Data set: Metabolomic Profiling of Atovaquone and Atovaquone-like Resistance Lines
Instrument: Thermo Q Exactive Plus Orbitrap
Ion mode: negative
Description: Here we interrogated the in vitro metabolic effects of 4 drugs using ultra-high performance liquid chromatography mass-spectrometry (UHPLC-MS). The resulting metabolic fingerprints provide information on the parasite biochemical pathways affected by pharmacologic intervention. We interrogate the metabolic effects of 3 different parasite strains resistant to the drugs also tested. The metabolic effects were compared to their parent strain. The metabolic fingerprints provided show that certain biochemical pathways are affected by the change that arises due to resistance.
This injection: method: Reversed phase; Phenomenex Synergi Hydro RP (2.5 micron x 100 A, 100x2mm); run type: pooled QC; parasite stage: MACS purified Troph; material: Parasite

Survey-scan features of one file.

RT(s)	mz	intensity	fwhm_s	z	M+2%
46	201.025	1.1e7	4	1	14
46	343.037	3.0e6	4	1	28
48	283.029	3.6e6	5	1	14
49	365.032	2.4e6	5	1	15
49	447.035	2.3e6	5	1	10
66	227.101	8.5e5	9	1	-
67	485.003	9.0e6	9	1	5
67	551.032	6.5e6	9	1	3
67	633.036	3.2e6	9	1	4
67	141.017	1.6e8	13	1	1
67	305.023	3.3e7	12	1	2
67	223.020	3.2e7	13	1	1
67	387.026	2.1e7	10	1	2
67	320.997	1.3e7	9	1	8
67	403.000	1.3e7	9	1	6
67	156.991	1.2e7	12	1	8
67	469.029	1.1e7	9	1	2
67	567.006	7.5e6	9	1	5
67	649.009	5.1e6	8	1	6
67	238.994	4.5e6	10	1	7
67	500.977	3.1e6	9	1	13
67	582.980	3.0e6	9	1	11
67	418.974	3.0e6	9	1	12
67	731.013	2.9e6	10	1	-
67	664.983	2.6e6	8	1	12
67	715.039	1.9e6	11	1	5
67	336.971	1.9e6	9	1	13
67	746.987	1.9e6	9	1	12
67	680.958	7.4e5	7	1	21
68	169.048	1.3e6	19	1	-
69	263.097	1.6e6	4	1	4
69	236.065	8.9e5	5	1	-
69	184.059	1.8e6	4	1	-
69	154.062	1.5e6	5	1	-
69	173.104	9.6e5	5	1	-
70	102.056	9.1e5	4	1	-
71	324.203	1.0e6	3	1	-
72	156.028	8.6e5	3	1	-
72	227.065	3.3e6	3	1	-
72	104.035	2.3e6	2	1	-
72	186.038	2.1e6	3	1	-
72	401.098	1.8e6	3	1	3
72	213.049	1.8e6	3	1	-
72	170.043	9.0e5	3	1	-
72	309.068	7.8e5	3	1	-
73	319.094	1.0e7	3	1	4
73	239.077	3.9e6	10	1	2
73	335.068	1.1e6	3	1	7
73	364.116	8.8e5	3	1	-
73	88.040	8.5e5	3	-	-
74	145.062	2.5e7	5	1	1
74	131.046	5.2e6	4	1	-
74	327.141	5.0e6	3	1	-
74	286.114	3.7e6	2	1	-
74	325.125	2.2e6	3	1	-
74	405.142	2.2e6	3	1	4
74	270.119	1.7e6	2	-	-
74	284.099	1.3e6	2	1	-
74	313.125	1.3e6	3	1	-
74	113.036	1.0e6	5	1	-
74	298.114	9.7e5	3	-	-
74	391.127	8.7e5	3	1	-
74	316.117	7.5e5	6	1	-
74	497.172	7.8e6	4	1	7
74	300.130	3.7e6	2	1	-
74	118.051	3.0e6	6	1	-
74	369.145	1.6e6	5	1	-
74	513.146	7.7e5	3	1	13
75	383.161	6.6e6	5	1	4
75	735.271	1.2e6	5	1	13
75	130.051	1.6e6	7	1	-
76	237.091	3.3e8	9	1	4
76	419.170	1.2e8	9	-	-
76	475.190	4.3e7	7	1	-
76	417.155	1.7e7	8	1	-
76	421.166	5.1e6	8	1	-
76	713.289	2.4e6	6	1	12
76	238.089	1.6e6	9	-	-
78	420.174	1.9e7	9	1	2
78	179.056	6.1e6	11	-	-
78	241.092	3.4e6	13	1	2
78	477.186	3.3e6	7	1	2
78	238.092	1.2e6	11	-	-
78	181.072	4.8e7	11	1	1
78	477.195	7.4e5	7	1	-
80	658.256	1.9e6	5	1	7
80	616.209	7.9e5	5	1	9
81	378.111	4.9e6	8	1	5
82	424.159	8.1e5	7	1	-
82	420.158	6.6e6	8	1	4
82	322.091	1.9e6	9	-	-
82	320.075	9.1e5	8	-	-
83	561.176	8.5e5	7	1	5
85	242.080	3.3e7	9	1	1
85	140.012	2.0e7	9	-	-
85	168.043	8.2e6	9	1	1
85	114.056	4.3e6	8	1	1
85	323.078	3.3e6	8	-	-
85	425.146	1.2e6	8	1	-
85	281.031	1.2e6	7	1	-
85	401.160	9.5e5	12	1	4
85	272.090	8.8e5	9	1	-
87	217.119	7.9e5	6	1	-
89	222.015	8.2e5	10	-	-
90	195.087	6.8e6	5	1	1
90	415.184	2.1e6	8	1	-
92	163.061	1.0e7	5	1	1
92	223.082	9.8e6	5	1	1
93	252.145	1.7e6	5	1	-
94	116.072	3.3e7	5	1	-
94	280.140	7.0e6	5	1	1
94	298.151	2.4e6	6	1	1
94	299.138	1.7e6	5	1	-
94	296.135	8.0e5	6	1	-
95	255.133	2.0e6	5	1	-
95	117.075	1.9e6	5	1	-
96	198.075	4.1e6	7	1	-
98	211.001	7.4e5	10	1	-
100	128.072	1.6e7	5	1	-
100	210.075	2.7e6	7	1	-
105	225.098	3.7e6	6	1	1
105	165.077	3.4e6	6	1	1
107	173.093	9.4e5	7	1	2
107	141.017	1.6e7	54	1	-
107	168.066	1.6e6	13	1	-
107	223.020	1.2e6	45	1	-
107	156.991	1.0e6	47	-	-
115	148.044	1.1e7	7	1	4
116	230.047	2.0e6	7	1	5
127	253.086	1.1e6	5	1	4
137	387.118	2.6e6	26	1	2
137	217.003	2.5e6	39	-	-
145	130.087	7.0e7	7	1	-
145	283.164	3.7e6	6	1	1
145	212.090	3.5e6	20	1	1
145	226.075	1.0e6	8	1	4
154	150.042	9.3e5	6	1	-
156	283.164	3.3e6	6	1	1
156	130.087	8.7e7	8	1	-
156	226.075	1.3e6	8	-	-
156	261.182	9.1e5	5	1	-
158	333.143	1.7e6	7	1	1
159	116.929	7.4e6	288	-	-
159	311.161	1.2e6	6	-	-
159	180.067	3.0e7	7	1	1
159	383.123	1.7e6	6	1	2
159	361.141	1.3e6	6	1	6
161	203.067	1.5e6	7	1	1
163	201.124	1.3e6	6	1	-
163	262.069	1.3e6	8	1	-
163	237.091	7.4e5	30	-	-
170	135.031	1.6e7	7	1	-
170	217.034	1.4e6	9	1	-
170	293.052	8.8e5	6	1	-
173	189.052	5.9e6	8	1	1
176	253.086	1.1e6	8	1	4
179	239.033	2.8e6	7	1	1
179	203.067	1.6e6	9	1	-
183	219.062	1.3e6	9	1	2
185	217.003	3.1e6	37	1	1
185	249.978	1.3e6	54	-	-
188	158.939	1.5e6	44	-	-
188	121.029	8.4e5	119	-	-
188	155.002	8.3e5	40	1	-
191	373.209	1.0e6	8	1	1
194	254.116	1.5e6	6	1	1
198	228.049	1.6e6	6	1	1
198	168.028	8.2e5	4	1	-
203	315.081	7.5e6	18	1	2
203	346.010	9.2e5	17	-	-
203	117.929	8.5e5	287	-	-
204	243.098	5.7e6	9	1	-
204	146.064	1.0e6	3	1	-
204	146.028	9.1e5	2	-	-
206	245.971	2.6e6	16	-	-
206	183.970	9.5e5	15	-	-
206	201.981	7.9e5	15	-	-
206	148.050	3.2e6	13	-	-
206	146.064	8.0e5	9	-	-
208	146.046	4.5e8	12	1	-
208	128.035	1.3e7	12	1	1
208	102.056	4.4e6	11	1	-
209	293.099	8.4e6	11	1	2
209	147.043	8.7e5	14	-	-
210	146.063	9.0e5	6	1	-
214	229.083	4.5e7	10	1	-
216	398.118	1.7e6	10	1	2
220	228.049	1.3e6	18	1	-
224	382.173	4.6e6	7	1	1
225	187.109	1.2e6	7	1	-
242	158.939	1.4e6	198	-	-
245	141.017	9.7e6	36	1	1
245	217.003	3.1e6	33	1	-
254	214.033	1.4e6	25	1	-
260	132.030	8.7e7	12	1	1
260	137.040	9.5e6	12	1	1
260	88.040	2.1e6	14	1	-
260	292.060	1.2e6	13	1	-
260	115.004	2.1e6	14	1	2
262	114.020	8.3e5	14	1	-
263	287.050	5.3e6	14	1	-
263	231.955	1.0e6	12	-	-
273	171.041	4.3e6	12	1	1
273	189.052	3.1e6	12	1	-
274	211.034	7.9e5	11	1	1
284	246.073	1.4e6	14	1	-
297	155.002	9.2e5	144	-	-
303	203.067	1.1e6	14	1	2
316	233.078	2.8e6	12	1	1
327	217.003	3.9e6	139	-	-
335	290.099	1.0e6	13	1	-
339	249.978	1.6e6	144	1	-
343	333.059	8.5e5	9	1	2
344	272.089	8.5e5	14	1	1
346	547.121	1.9e6	15	1	4
349	258.038	2.1e6	9	1	2
349	241.012	4.9e6	8	1	1
356	164.072	3.5e7	9	1	-
356	246.075	2.3e6	11	1	-
356	351.133	8.8e5	7	1	-
357	179.056	7.8e5	12	1	-
360	425.081	9.8e5	11	1	9
365	195.051	8.7e6	12	1	1
368	135.030	1.1e6	9	1	-
369	151.061	1.7e6	64	-	-
373	247.093	1.4e6	8	1	1
374	267.073	3.3e6	7	1	-
383	445.053	1.0e7	13	1	2
383	467.035	1.1e6	13	1	-
388	232.975	7.9e5	130	-	-
395	141.017	1.1e7	143	-	-
398	231.099	1.5e6	9	1	-
404	247.093	5.2e6	31	1	-
404	121.029	9.9e5	209	-	-
410	178.973	2.3e6	11	1	-
410	383.114	2.1e6	5	1	4
411	481.091	2.1e6	5	1	3
412	216.928	1.7e6	12	-	-
412	174.947	9.0e5	40	-	-
415	510.859	7.8e5	17	-	-
415	314.905	1.2e6	14	-	-
416	196.894	4.5e6	14	-	-
416	160.935	1.6e6	17	-	-
416	412.882	1.6e6	34	-	-
416	115.921	1.2e6	19	-	-
418	87.045	8.3e6	90	1	-
419	100.933	9.1e5	41	-	-
420	96.960	1.1e6	5	-	-
422	345.070	2.7e6	17	-	-
423	96.979	1.0e6	3	-	-
424	96.960	9.0e5	2	-	-
424	96.960	9.2e5	4	-	-
427	196.894	2.8e6	3	-	-
427	96.969	3.9e8	18	-	-
427	140.976	2.4e6	32	-	-
427	156.991	1.2e6	19	-	-
427	178.940	8.0e5	13	-	-
429	98.974	3.0e6	21	-	-
430	96.976	9.2e5	7	-	-
431	194.946	2.2e8	21	1	2
431	292.923	9.8e7	21	-	-
431	390.900	2.3e7	22	-	-
431	488.877	7.2e6	22	1	4
431	294.927	2.7e6	21	-	-
431	684.831	1.1e6	20	-	-
431	96.979	9.8e5	8	-	-
431	96.957	8.1e5	6	-	-
431	176.936	5.3e7	20	1	-
431	196.894	2.4e6	4	-	-
431	96.960	1.6e6	2	-	-
431	158.925	9.6e5	17	-	-
432	245.043	2.6e6	10	1	2
434	586.854	3.2e6	22	-	-
434	96.960	1.3e6	5	-	-
435	196.894	2.7e6	15	-	-
435	117.929	8.3e5	8	-	-
435	429.058	9.0e5	6	1	-
436	211.001	7.7e5	9	-	-
440	454.976	6.6e6	7	1	3
440	552.953	1.5e6	6	1	4
441	356.999	1.7e7	6	1	3
441	519.052	1.7e6	6	1	4
442	259.022	2.9e7	6	1	2
443	216.928	1.5e6	11	-	-
443	160.935	9.5e5	11	-	-
445	130.944	1.5e6	44	-	-
446	115.921	1.1e6	24	-	-
446	310.202	1.1e6	4	1	-
447	217.003	1.4e6	11	1	-
447	140.986	1.4e6	12	1	5
447	289.213	9.3e5	9	-	-
447	345.276	8.7e5	4	1	-
447	142.972	8.6e5	4	-	-
447	122.976	7.5e5	10	-	-
447	141.017	7.3e6	8	1	1
447	178.973	2.6e6	10	1	1
447	103.040	2.1e6	4	1	-
447	423.092	8.7e5	4	1	-
447	119.035	8.6e5	7	1	95
448	89.024	9.3e5	5	-	-
449	325.115	2.5e6	5	1	-
449	321.231	1.1e6	4	1	31
449	304.115	1.7e6	5	1	-
450	289.033	3.1e6	7	1	2
450	154.928	1.3e6	11	-	-
450	387.010	8.9e5	6	1	3
450	134.895	7.2e6	5	-	-
450	132.946	5.6e6	10	-	-
450	136.892	2.6e6	5	-	-
450	134.943	1.9e6	10	-	-
450	135.895	8.6e5	5	1	36
450	214.113	7.6e5	8	1	65
452	197.808	4.8e6	5	1	47
452	195.811	4.0e6	5	1	-
452	326.989	9.7e5	5	1	3
452	229.012	4.2e6	6	1	1
452	326.065	7.4e5	5	1	33
453	204.092	8.6e5	23	-	-
454	200.098	7.4e6	23	1	68
454	177.040	7.6e5	10	1	-
460	146.046	1.3e7	5	1	1
460	147.049	7.9e5	6	1	-
461	256.160	1.2e7	13	1	66
461	260.154	1.4e6	13	1	-
461	268.983	1.2e6	8	1	2
461	171.006	2.5e7	8	1	1
461	343.020	1.1e6	7	1	2
466	125.001	2.8e6	8	1	37
467	89.024	9.1e7	8	1	1
467	233.078	3.2e6	6	1	2
467	90.027	2.9e6	8	1	1
467	157.025	3.2e7	5	1	1
467	113.036	4.9e6	5	1	-
468	203.067	1.6e6	6	1	-
468	315.058	8.3e5	4	1	-
470	92.928	9.9e5	29	-	-
471	199.038	1.5e7	6	1	2
471	137.023	1.5e6	7	1	-
471	297.014	7.8e5	5	1	-
474	155.002	1.4e6	20	-	-
474	115.021	1.0e6	8	-	-
474	146.983	9.6e5	19	-	-
474	135.027	9.3e5	8	1	-
474	144.030	4.8e6	6	1	1
474	126.020	1.7e6	6	1	10
476	128.035	5.9e7	5	1	1
476	164.012	2.7e6	6	1	34
476	185.994	8.3e5	6	1	29
477	210.038	7.9e5	5	1	-
477	226.012	7.5e5	6	1	-
477	229.012	3.9e6	16	1	-
481	171.027	1.1e6	32	-	-
482	110.985	2.8e6	7	1	1
482	211.001	1.2e6	8	1	-
483	334.033	2.6e6	7	1	2
483	321.231	8.1e5	22	1	30
485	203.083	3.7e6	7	1	1
486	249.055	1.4e6	6	1	6
489	116.972	1.0e6	28	-	-
490	184.002	2.6e6	11	1	1
493	259.022	1.3e6	13	1	-
494	178.973	1.1e6	24	1	-
496	247.093	4.5e6	7	1	1
496	223.020	1.1e6	21	1	-
503	217.083	1.5e6	8	1	-
503	306.076	8.5e7	8	1	4
503	613.160	5.4e6	6	1	6
503	328.058	3.7e6	12	-	-
503	404.053	1.5e6	10	-	-
512	160.061	1.1e6	7	1	-
515	116.972	7.5e5	16	1	-
517	127.001	2.1e6	19	1	-
517	185.043	1.9e6	18	1	-
517	194.095	1.7e6	19	-	-
517	178.973	1.1e6	18	-	-
526	124.984	3.4e6	6	-	-
526	143.991	3.1e6	11	-	-
527	146.966	7.9e6	7	1	1
528	161.913	1.0e6	8	-	-
530	188.018	8.8e5	12	-	-
534	130.051	3.1e6	6	1	-
534	308.125	1.4e6	8	1	-
536	155.010	1.6e6	7	1	-
540	141.017	2.3e7	53	1	-
540	185.043	2.0e6	28	1	1
540	168.991	1.9e6	16	1	-
540	194.095	1.3e6	27	1	36
540	299.006	8.1e5	49	-	-
543	223.020	1.5e6	29	1	2
550	218.140	4.0e6	62	-	-
550	116.929	2.4e6	29	-	-
553	169.012	2.4e6	11	1	-
554	87.009	8.3e6	10	1	-
554	249.055	2.1e6	8	1	6
556	103.040	6.6e6	42	-	-
556	151.061	1.2e6	103	-	-
562	662.102	2.0e7	9	1	4
562	662.603	2.2e6	8	1	1
562	540.053	1.5e6	9	1	3
570	158.119	1.7e6	44	1	-
